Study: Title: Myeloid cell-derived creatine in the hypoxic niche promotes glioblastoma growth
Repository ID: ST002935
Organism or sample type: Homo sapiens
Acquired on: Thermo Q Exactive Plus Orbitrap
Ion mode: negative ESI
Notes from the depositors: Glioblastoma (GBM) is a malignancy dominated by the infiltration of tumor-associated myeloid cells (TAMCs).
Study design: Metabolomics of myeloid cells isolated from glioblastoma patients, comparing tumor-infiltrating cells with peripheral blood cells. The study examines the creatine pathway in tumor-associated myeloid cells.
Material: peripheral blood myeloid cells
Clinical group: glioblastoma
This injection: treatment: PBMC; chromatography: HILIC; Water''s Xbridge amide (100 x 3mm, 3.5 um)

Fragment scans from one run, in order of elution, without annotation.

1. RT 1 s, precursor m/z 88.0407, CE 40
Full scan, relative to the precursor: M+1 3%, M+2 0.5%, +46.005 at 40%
m/z (Th): 88.0406; 59.0138
abundance: 100; 2

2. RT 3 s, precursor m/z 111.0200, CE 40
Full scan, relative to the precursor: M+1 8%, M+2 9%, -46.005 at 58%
m/z (Th): 111.0200; 79.9577; 54.9584
abundance: 100; 7; 7

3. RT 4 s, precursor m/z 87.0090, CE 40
m/z (Th): 87.0091; 84.1077
abundance: 100; 32

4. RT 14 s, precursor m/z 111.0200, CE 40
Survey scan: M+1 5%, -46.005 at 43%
m/z (Th): 111.0200; 72.1414; 62.1750; 57.2370; 52.2727; 52.1798
abundance: 100; 6; 5; 6; 6; 5

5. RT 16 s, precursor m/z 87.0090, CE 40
m/z (Th): 87.0090; 72.9832; 69.8931; 50.0391
abundance: 100; 34; 35; 35

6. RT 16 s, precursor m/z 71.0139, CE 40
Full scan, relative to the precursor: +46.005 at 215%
m/z (Th): 71.0139; 58.1475
abundance: 100; 19

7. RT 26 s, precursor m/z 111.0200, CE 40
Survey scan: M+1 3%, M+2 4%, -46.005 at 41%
m/z (Th): 111.0199; 79.8229; 77.1656; 74.7911; 67.2131; 56.9445; 54.8754
abundance: 100; 5; 4; 6; 5; 4; 4

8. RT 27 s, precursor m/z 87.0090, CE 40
m/z (Th): 87.0092; 82.4743; 63.5915; 61.6193; 61.3414; 58.6683
abundance: 100; 26; 27; 25; 24; 24

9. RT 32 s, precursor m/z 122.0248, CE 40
m/z (Th): 122.0251; 62.0214; 61.9882
abundance: 91; 36; 100

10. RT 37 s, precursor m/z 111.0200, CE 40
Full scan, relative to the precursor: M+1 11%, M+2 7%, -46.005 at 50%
m/z (Th): 111.0199; 104.5009; 62.5523; 51.7744
abundance: 100; 7; 5; 5

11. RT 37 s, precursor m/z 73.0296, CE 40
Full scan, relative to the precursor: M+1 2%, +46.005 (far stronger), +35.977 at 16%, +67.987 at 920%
m/z (Th): 68.8012
abundance: 100

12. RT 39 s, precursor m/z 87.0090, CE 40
m/z (Th): 87.0089; 71.8080; 62.3240; 55.4035
abundance: 100; 38; 32; 35

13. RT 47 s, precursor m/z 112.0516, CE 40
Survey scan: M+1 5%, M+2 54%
m/z (Th): 112.0516; 68.9957
abundance: 100; 2

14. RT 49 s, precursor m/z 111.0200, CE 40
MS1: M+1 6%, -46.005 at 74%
m/z (Th): 111.0201; 78.0411; 55.0186
abundance: 100; 8; 7

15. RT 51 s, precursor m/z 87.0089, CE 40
m/z (Th): 87.0089; 84.3665; 55.5061
abundance: 100; 41; 42

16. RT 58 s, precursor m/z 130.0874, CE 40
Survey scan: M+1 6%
m/z (Th): 130.0873; 88.0407
abundance: 100; 3

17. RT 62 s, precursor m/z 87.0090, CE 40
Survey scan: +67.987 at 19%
m/z (Th): 87.0089; 78.4008; 74.3547; 73.8028; 56.1537
abundance: 100; 58; 64; 56; 54

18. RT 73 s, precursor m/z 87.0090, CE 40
m/z (Th): 87.0090; 64.6440
abundance: 100; 45

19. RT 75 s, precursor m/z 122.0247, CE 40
m/z (Th): 122.0247; 107.0994; 106.8444; 94.0302; 61.9882; 60.0171; 58.0425
abundance: 100; 26; 27; 46; 78; 36; 23

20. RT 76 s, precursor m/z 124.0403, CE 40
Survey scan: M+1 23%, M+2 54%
m/z (Th): 96.9459; 71.5493; 65.5466; 62.9119; 59.0137; 53.1544
abundance: 85; 88; 85; 70; 100; 67

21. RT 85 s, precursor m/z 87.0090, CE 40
m/z (Th): 87.0090; 79.9897; 60.6005; 57.1522
abundance: 100; 36; 24; 30

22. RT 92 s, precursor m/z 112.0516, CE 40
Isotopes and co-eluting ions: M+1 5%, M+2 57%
m/z (Th): 112.0516; 68.9958
abundance: 100; 3

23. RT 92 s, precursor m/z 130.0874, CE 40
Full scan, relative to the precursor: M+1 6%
m/z (Th): 130.0873; 88.0407
abundance: 100; 4

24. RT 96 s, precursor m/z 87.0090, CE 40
m/z (Th): 87.0090; 55.3645; 52.9085
abundance: 100; 58; 60

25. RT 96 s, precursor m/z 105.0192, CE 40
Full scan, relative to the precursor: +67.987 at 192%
m/z (Th): 105.0191; 59.0136
abundance: 44; 100

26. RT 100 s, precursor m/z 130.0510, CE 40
m/z (Th): 130.0510; 88.0406
abundance: 47; 100

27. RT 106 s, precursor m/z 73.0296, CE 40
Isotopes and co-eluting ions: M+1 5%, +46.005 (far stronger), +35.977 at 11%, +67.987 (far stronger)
m/z (Th): 54.8074
abundance: 100

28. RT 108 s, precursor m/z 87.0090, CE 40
m/z (Th): 87.0089; 82.9063; 64.9310
abundance: 100; 52; 54

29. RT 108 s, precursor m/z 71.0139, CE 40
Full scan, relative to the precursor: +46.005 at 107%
m/z (Th): 71.0140; 52.6063
abundance: 100; 12

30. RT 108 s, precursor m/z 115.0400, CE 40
m/z (Th): 71.0139; 59.0134
abundance: 100; 35

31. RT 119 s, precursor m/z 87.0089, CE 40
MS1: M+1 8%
m/z (Th): 87.0091; 83.0269; 54.9905
abundance: 100; 37; 34

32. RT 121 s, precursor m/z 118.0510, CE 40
m/z (Th): 59.0137
abundance: 100

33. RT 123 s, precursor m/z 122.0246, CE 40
m/z (Th): 122.0246; 88.1274; 79.7209; 61.9882
abundance: 100; 40; 35; 86

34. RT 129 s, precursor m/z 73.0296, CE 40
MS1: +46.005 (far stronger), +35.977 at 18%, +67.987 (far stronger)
m/z (Th): 62.1026
abundance: 100

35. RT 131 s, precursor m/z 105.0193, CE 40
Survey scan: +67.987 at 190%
m/z (Th): 105.0191; 59.0137
abundance: 74; 100

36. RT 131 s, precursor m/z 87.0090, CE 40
m/z (Th): 87.0088; 79.8298; 67.6686; 67.4073; 64.4300; 51.7199
abundance: 100; 42; 38; 35; 35; 32

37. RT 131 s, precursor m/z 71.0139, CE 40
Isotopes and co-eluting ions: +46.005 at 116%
m/z (Th): 71.0139; 54.5836
abundance: 100; 10

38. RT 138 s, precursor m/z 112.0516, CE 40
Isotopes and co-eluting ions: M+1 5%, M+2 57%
m/z (Th): 112.0516; 68.9958
abundance: 100; 3

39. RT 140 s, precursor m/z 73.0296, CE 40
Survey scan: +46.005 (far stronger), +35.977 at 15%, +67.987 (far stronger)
m/z (Th): 57.9932
abundance: 100

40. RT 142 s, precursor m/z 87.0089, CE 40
m/z (Th): 87.0089; 68.2900; 67.0019
abundance: 100; 40; 33

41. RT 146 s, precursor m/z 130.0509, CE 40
m/z (Th): 130.0511; 88.0405
abundance: 42; 100

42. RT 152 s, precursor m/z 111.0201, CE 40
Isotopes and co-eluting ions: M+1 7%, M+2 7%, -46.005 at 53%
m/z (Th): 111.0199; 102.0418; 75.3340
abundance: 100; 6; 5

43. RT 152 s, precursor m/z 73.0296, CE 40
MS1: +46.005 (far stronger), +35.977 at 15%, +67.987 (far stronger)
m/z (Th): 71.3217
abundance: 100

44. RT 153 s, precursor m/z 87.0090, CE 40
m/z (Th): 87.0090; 84.5022
abundance: 100; 39

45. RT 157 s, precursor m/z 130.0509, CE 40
m/z (Th): 130.0511; 88.0407
abundance: 47; 100

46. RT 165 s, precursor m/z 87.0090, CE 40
m/z (Th): 87.0457; 87.0090; 87.0037
abundance: 18; 43; 100

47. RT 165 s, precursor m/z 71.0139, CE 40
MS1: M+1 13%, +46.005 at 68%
m/z (Th): 71.0138; 64.8954; 64.3788; 50.0316
abundance: 100; 15; 15; 14

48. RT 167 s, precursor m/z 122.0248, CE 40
m/z (Th): 122.0243; 115.9175; 109.9746; 94.0294; 82.8949
abundance: 100; 27; 26; 33; 26

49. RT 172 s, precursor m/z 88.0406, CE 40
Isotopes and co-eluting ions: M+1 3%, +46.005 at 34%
m/z (Th): 88.0406
abundance: 100

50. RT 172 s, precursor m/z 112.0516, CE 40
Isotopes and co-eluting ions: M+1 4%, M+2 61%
m/z (Th): 112.0516; 78.9568; 68.9958
abundance: 100; 1; 2

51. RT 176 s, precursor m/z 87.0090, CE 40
m/z (Th): 87.0090; 82.9402; 70.4024; 54.1141; 50.9943
abundance: 100; 54; 57; 49; 44
